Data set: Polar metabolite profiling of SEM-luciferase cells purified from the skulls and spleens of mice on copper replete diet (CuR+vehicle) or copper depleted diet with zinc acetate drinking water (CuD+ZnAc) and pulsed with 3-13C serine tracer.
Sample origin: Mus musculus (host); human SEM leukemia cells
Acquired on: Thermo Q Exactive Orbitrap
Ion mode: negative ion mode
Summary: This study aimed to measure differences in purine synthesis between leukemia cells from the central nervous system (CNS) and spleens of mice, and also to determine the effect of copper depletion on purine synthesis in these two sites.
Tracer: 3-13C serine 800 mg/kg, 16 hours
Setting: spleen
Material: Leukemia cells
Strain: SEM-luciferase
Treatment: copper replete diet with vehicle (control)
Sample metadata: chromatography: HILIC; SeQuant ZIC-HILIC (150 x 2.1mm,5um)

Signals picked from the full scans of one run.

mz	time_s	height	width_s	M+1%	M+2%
212.999	494	4.4e6	23	-	-
175.018	495	8.0e7	29	-	-
175.013	495	1.7e7	17	-	-
116.007	495	1.1e7	25	-	-
178.032	495	1.0e7	25	-	-
322.022	495	1.0e7	27	-	-
87.009	496	4.0e7	6	4	-
175.048	497	7.6e6	15	-	-
175.001	497	7.1e6	25	-	-
175.051	497	6.4e6	11	-	-
115.004	498	2.2e8	31	-	-
113.025	498	1.5e7	32	-	-
71.014	498	7.9e6	14	-	-
86.001	498	3.8e6	27	-	-
175.025	499	1.0e10	31	7	-
351.058	499	3.1e8	29	14	3
174.963	502	2.0e7	26	-	-
174.998	502	5.0e6	18	-	-
174.018	503	2.8e7	35	-	-
175.010	503	1.0e7	19	-	-
175.043	504	8.2e6	11	-	-
175.006	504	6.4e6	19	-	-
177.029	505	1.2e8	31	-	-
360.047	505	4.6e6	42	-	-
175.035	506	5.9e7	22	-	-
175.040	506	9.7e6	27	-	-
175.019	507	7.5e7	13	-	-
175.086	507	1.3e7	6	-	-
211.002	507	1.2e7	30	-	-
359.044	509	3.0e7	45	-	-
175.037	510	2.4e7	30	-	-
175.091	510	7.5e6	11	-	-
175.051	510	5.7e6	9	-	-
324.095	510	5.1e6	11	-	-
373.040	511	3.7e7	24	16	-
127.004	511	2.2e7	42	-	-
175.088	511	1.8e7	22	-	-
454.158	511	1.6e7	19	29	-
254.992	512	3.7e6	6	-	-
175.044	513	8.1e6	6	-	-
116.007	514	7.5e6	8	-	-
112.988	515	1.0e7	41	-	-
174.965	515	7.1e6	9	-	-
146.039	517	4.0e6	9	-	-
277.057	518	9.0e6	32	18	-
406.010	518	7.8e6	9	22	-
385.064	518	7.2e6	57	-	-
229.977	518	5.0e6	11	-	-
489.087	518	3.7e6	9	-	-
573.033	519	5.8e6	11	34	-
146.046	520	8.8e8	13	6	1
102.056	520	5.6e7	13	5	-
534.124	520	3.2e7	11	19	6
138.020	520	1.9e7	7	6	-
182.010	520	6.4e6	16	-	-
157.015	520	4.8e6	51	-	-
128.036	521	1.2e8	15	5	1
313.054	521	4.3e7	11	19	12
156.023	521	2.7e7	13	16	-
154.999	521	1.4e7	32	-	-
123.999	521	8.3e6	14	-	-
397.000	521	7.4e6	11	-	-
344.061	521	6.4e6	13	-	-
157.022	521	5.8e6	9	-	-
358.092	521	5.8e6	16	15	-
164.012	521	4.7e6	11	-	-
367.053	522	3.9e7	41	15	4
74.025	522	8.0e6	15	-	-
329.113	523	6.3e6	10	-	-
505.145	523	4.2e6	11	-	-
309.019	525	7.8e6	11	-	-
104.036	525	4.8e6	15	-	-
390.082	526	2.5e7	15	-	-
168.043	526	6.7e6	17	-	-
214.049	527	7.2e7	14	8	-
182.059	527	1.2e7	25	7	-
573.149	527	4.7e6	10	22	-
391.086	529	4.1e6	15	-	-
96.970	530	1.2e7	34	-	-
244.060	530	7.4e6	25	11	-
155.993	530	6.4e6	9	-	-
94.981	531	1.1e7	25	-	-
132.031	533	1.4e8	13	5	1
174.041	533	1.6e7	14	7	-
101.025	533	1.1e7	25	-	-
160.062	533	7.8e6	13	8	-
137.041	533	3.9e6	11	-	-
174.089	534	1.2e7	15	8	-
88.041	534	4.2e6	23	-	-
131.083	537	1.4e7	16	6	-
106.996	537	1.4e7	27	-	-
426.956	537	8.9e6	25	-	-
300.050	537	6.9e6	15	10	-
175.019	537	4.6e6	9	-	-
686.126	538	6.9e6	15	37	13
343.996	538	5.8e6	15	13	-
503.056	539	3.0e8	16	21	7
304.062	539	2.5e8	15	11	4
123.999	539	1.0e7	17	-	-
135.030	539	9.2e6	5	-	-
307.066	539	6.7e6	14	9	-
525.038	539	5.0e6	17	19	-
153.997	541	3.0e8	18	5	4
347.040	541	1.7e7	13	-	-
251.024	541	1.5e7	15	21	-
435.080	541	1.3e7	16	19	4
375.039	541	1.1e7	34	-	-
257.982	541	8.7e6	88	14	-
675.074	543	1.1e7	10	34	14
171.007	544	1.6e8	13	3	-
106.996	544	1.6e7	14	-	-
123.999	544	1.1e7	5	-	-
101.025	544	1.1e7	13	-	-
343.021	545	1.2e7	10	8	5
175.995	545	7.5e6	13	15	-
132.031	546	2.2e7	8	-	-
75.009	546	1.2e7	13	3	-
176.994	546	4.7e6	13	24	-
352.998	547	1.8e7	14	10	57
363.035	547	1.0e7	19	14	-
123.999	547	9.4e6	9	-	-
356.994	547	6.5e6	14	15	-
87.009	550	1.6e7	6	-	-
429.060	553	1.1e7	14	14	4
94.981	555	1.2e7	19	-	-
323.030	557	3.4e7	14	11	2
339.058	557	9.1e6	14	12	-
128.036	558	2.7e7	14	-	-
117.020	558	1.4e7	8	-	-
135.030	558	1.0e7	25	-	-
145.015	558	9.1e6	32	-	-
277.944	559	2.4e7	16	8	9
134.048	559	6.3e6	24	11	-
346.057	560	1.7e7	16	15	5
515.057	560	4.7e6	14	19	-
85.030	561	9.5e6	14	-	-
426.024	562	1.2e8	15	14	5
117.020	562	2.1e7	14	5	-
191.020	563	1.7e8	26	7	1
409.044	563	5.2e7	17	15	4
391.034	563	4.8e7	18	14	4
383.048	563	2.0e7	21	15	4
101.025	563	1.8e7	14	4	-
408.048	563	1.3e7	17	-	-
390.038	563	1.2e7	17	-	-
419.069	563	6.4e6	17	19	5
89.025	563	4.1e6	41	-	-
147.030	565	1.6e8	24	5	1
129.020	565	1.4e8	25	6	1
606.076	565	9.4e7	15	20	5
87.009	565	4.5e7	8	3	1
302.534	565	4.2e7	15	20	-
111.009	565	2.6e7	28	7	1
401.059	565	1.6e7	18	16	-
165.041	565	1.5e7	24	6	-
99.009	565	1.3e7	17	-	-
85.030	565	9.4e6	14	6	-
83.014	565	4.5e6	26	-	-
209.031	566	3.1e7	23	7	2
94.981	566	1.1e7	7	-	-
87.009	567	4.5e7	11	3	1
427.055	567	2.2e7	15	14	-
426.057	567	6.1e6	14	-	-
117.020	568	1.5e7	7	-	-
613.144	569	3.8e6	13	24	7
341.074	570	5.8e6	32	14	-
101.025	572	1.6e7	23	-	-
539.068	574	5.7e6	13	30	7
78.959	575	1.8e7	7	-	-
105.019	575	6.4e6	9	-	-
267.074	576	4.0e6	15	14	-
347.041	577	1.1e8	14	14	3
488.060	577	2.6e7	11	20	6
128.036	577	2.2e7	11	-	-
94.981	577	1.1e7	7	-	-
75.009	577	8.1e6	6	3	-
140.012	578	2.8e8	17	3	1
281.032	578	7.1e7	13	6	2
173.017	578	1.1e7	14	16	-
303.014	580	6.1e6	13	6	-
111.009	581	1.2e7	14	-	-
145.015	581	1.1e7	32	-	-
163.025	583	2.0e7	16	7	1
105.019	583	1.1e7	10	4	-
96.970	585	6.3e7	5	-	-
207.015	585	1.9e7	16	7	-
75.009	585	1.0e7	10	-	-
445.018	586	6.6e6	9	18	5
237.989	588	3.1e7	14	4	-
407.029	588	2.0e7	14	14	3
425.040	588	6.5e6	15	16	-
245.972	588	6.0e6	20	8	6
406.033	588	5.1e6	14	-	-
219.979	588	4.5e6	21	-	-
128.036	589	2.1e7	14	-	-
78.959	589	2.1e7	8	-	-
106.996	589	1.3e7	22	-	-
423.024	589	9.7e6	14	16	3
194.947	592	3.3e7	14	-	-
176.936	592	3.0e7	15	-	-
292.924	592	4.7e6	11	-	-
96.970	593	1.2e8	18	-	-
322.046	594	9.1e6	13	10	-
216.929	596	4.1e6	17	-	-
128.036	599	1.9e7	13	-	-
111.009	599	8.4e6	13	-	-
179.057	603	3.4e7	17	7	1
111.009	603	9.0e6	3	-	-
333.028	603	8.4e6	17	13	2
349.023	604	1.3e7	24	13	3
274.026	604	8.9e6	10	-	-
351.039	604	3.9e6	16	14	-
275.022	605	3.7e7	10	10	2
115.004	605	3.1e7	15	5	1
133.015	606	3.2e8	14	5	1
78.959	606	8.3e6	10	-	-
221.061	606	4.3e6	13	15	-
111.009	607	1.1e7	9	-	-
101.025	607	5.1e6	57	-	-
317.033	607	4.5e6	15	10	-
173.010	609	1.5e7	20	-	-
445.055	611	3.4e7	13	15	4
136.033	616	4.2e6	5	-	-
115.004	619	6.7e6	10	-	-
106.996	620	1.6e7	29	-	-
128.036	621	1.8e7	15	-	-
94.981	621	1.1e7	28	-	-
422.028	622	3.5e7	15	-	-
207.015	623	4.7e7	20	7	2
135.030	624	2.1e8	20	5	1
423.024	624	1.4e8	15	13	4
128.036	624	1.7e7	8	-	-
565.050	629	5.9e7	13	18	5
282.021	629	1.2e7	14	19	-
128.036	634	1.6e7	6	-	-
261.949	635	3.0e7	17	7	10
111.009	635	4.6e6	21	-	-
625.938	635	3.8e6	16	-	-
134.048	636	7.9e6	23	-	-
78.959	636	6.0e6	20	-	-
263.476	637	5.8e7	14	25	-
426.024	637	2.8e7	15	14	4
264.475	637	7.4e6	14	17	-
284.979	637	5.4e6	13	28	-
392.905	637	4.5e6	15	20	13
96.970	638	1.3e7	18	-	-
516.974	638	8.7e6	12	46	-
528.460	638	3.8e6	12	29	-
505.990	639	9.1e7	15	15	5
527.959	639	5.1e7	15	29	15
363.039	639	1.2e7	16	15	-
362.052	639	9.6e6	14	12	-
402.996	641	3.2e7	14	10	3
175.036	643	8.3e6	13	6	-
132.031	644	8.9e6	12	5	-
128.036	653	1.6e7	31	-	-
133.015	654	4.4e6	14	-	-
118.999	657	1.4e7	14	3	-
96.970	657	9.8e6	13	-	-
184.986	661	7.7e6	17	-	-
402.012	666	1.1e7	13	10	3
96.970	668	7.5e6	15	-	-
154.015	669	1.1e7	17	7	2
198.004	671	1.8e7	53	-	-
267.036	671	5.5e6	16	-	-
88.988	672	1.3e7	5	-	-
101.025	672	4.0e6	81	6	-
88.988	676	6.3e7	5	-	-
165.041	676	2.2e7	16	5	1
209.031	676	1.3e7	16	8	2
307.012	680	6.1e6	13	9	-
128.036	682	1.2e7	5	-	-
220.940	682	1.0e7	12	4	4
88.988	683	1.1e8	13	2	1
96.960	686	4.3e6	12	-	-
153.997	690	9.9e7	51	-	-
166.975	692	7.1e6	13	3	-
611.149	693	7.5e6	14	28	11
409.044	693	5.6e6	21	16	4
96.970	693	5.3e6	14	-	-
96.960	697	2.5e7	13	-	-
135.030	697	6.2e6	17	-	-
123.009	697	6.0e6	6	10	-
124.017	697	5.0e6	6	-	-
194.928	697	4.2e6	9	-	-
128.036	698	1.3e7	16	-	-
129.020	698	7.0e6	29	-	-
154.015	701	4.5e7	15	7	1
216.015	701	1.5e7	15	7	2
123.009	701	8.1e6	7	7	-
391.034	702	4.7e6	27	15	-
128.036	703	1.2e7	6	-	-
125.025	703	4.8e6	17	7	-
442.018	707	1.0e7	14	14	6
191.020	708	1.7e8	17	7	1
96.960	708	7.6e6	22	-	-
504.932	709	2.0e7	13	25	15
251.962	709	1.6e7	14	22	-
482.963	710	3.1e7	13	11	4
111.009	710	1.1e7	21	8	-
129.020	710	1.1e7	20	-	-
402.996	710	7.3e6	14	13	3
110.991	710	5.0e6	16	-	-
155.993	711	9.6e6	10	-	-
294.994	711	3.8e6	16	-	-
122.991	712	4.4e6	12	-	-
110.991	716	1.3e7	10	-	-
363.036	716	4.5e6	12	18	-
338.990	718	7.3e6	20	9	-
197.978	718	5.7e6	21	-	-
197.980	718	5.7e6	22	-	-
198.986	718	4.1e6	9	-	-
122.991	720	8.1e6	8	6	23
135.030	720	6.2e6	21	-	-
106.996	722	1.1e8	14	8	5
152.989	722	1.1e7	19	-	-
197.987	723	8.4e8	21	7	4
213.982	723	3.5e7	24	7	5
110.991	723	1.3e7	16	6	-
198.986	723	4.2e6	12	-	-
138.986	723	4.2e6	20	-	-
153.997	724	4.6e8	21	7	4
123.999	724	6.1e7	22	-	-
136.994	724	6.6e6	20	-	-
139.994	724	4.1e6	19	-	-
168.984	724	4.0e6	19	-	-
128.036	725	1.1e7	7	-	-
169.992	725	3.8e6	39	8	-
264.953	726	6.0e6	33	-	-
481.979	730	8.6e6	12	13	5
503.947	730	4.0e6	14	20	18
129.020	732	1.8e7	17	6	1
111.009	732	5.8e6	9	-	-
173.010	733	1.5e7	17	-	-
251.470	733	6.5e6	15	-	-
462.068	733	4.9e6	13	24	5
128.036	734	1.1e7	9	-	-
230.530	734	5.2e6	13	23	-
96.970	739	3.7e6	23	-	-
94.981	744	1.1e7	95	-	-
111.009	744	4.1e6	15	-	-
128.036	745	1.1e7	30	-	-
116.983	754	1.7e7	25	3	1
216.015	757	1.7e7	30	-	-
172.026	758	5.0e6	30	6	-
312.037	759	5.8e6	18	13	3
153.997	761	2.7e7	13	4	-
198.005	761	2.4e7	66	8	-
135.030	762	5.4e6	83	-	-
521.985	771	6.6e6	14	16	5
271.473	771	4.1e6	16	27	-
543.954	772	8.3e6	15	25	15
347.027	773	1.8e7	18	13	3
189.005	773	1.6e7	14	6	-
147.030	788	4.7e6	28	-	-
127.004	793	6.4e6	15	-	-
127.004	798	6.8e6	5	5	-
147.030	800	4.6e6	221	-	-
159.528	815	4.9e6	13	-	-
320.063	816	8.7e7	13	13	3
302.053	816	3.6e7	13	12	2
240.052	816	6.0e6	14	12	-
289.021	816	4.6e6	17	11	4
216.052	816	4.3e6	14	11	-
94.981	824	1.0e7	39	-	-
135.030	824	4.8e6	73	-	-
347.027	843	5.5e6	19	14	3
106.996	851	3.7e6	22	-	-
94.981	858	1.0e7	39	-	-
173.105	858	6.1e6	22	-	-
213.982	877	1.2e7	27	-	-
94.981	896	8.6e6	6	-	-
410.961	921	1.1e8	22	17	8
153.997	946	1.4e7	61	-	-
363.978	965	5.5e6	20	16	4
94.981	983	9.4e6	12	-	-
135.030	990	4.3e6	18	-	-
153.997	1021	1.2e7	37	-	-
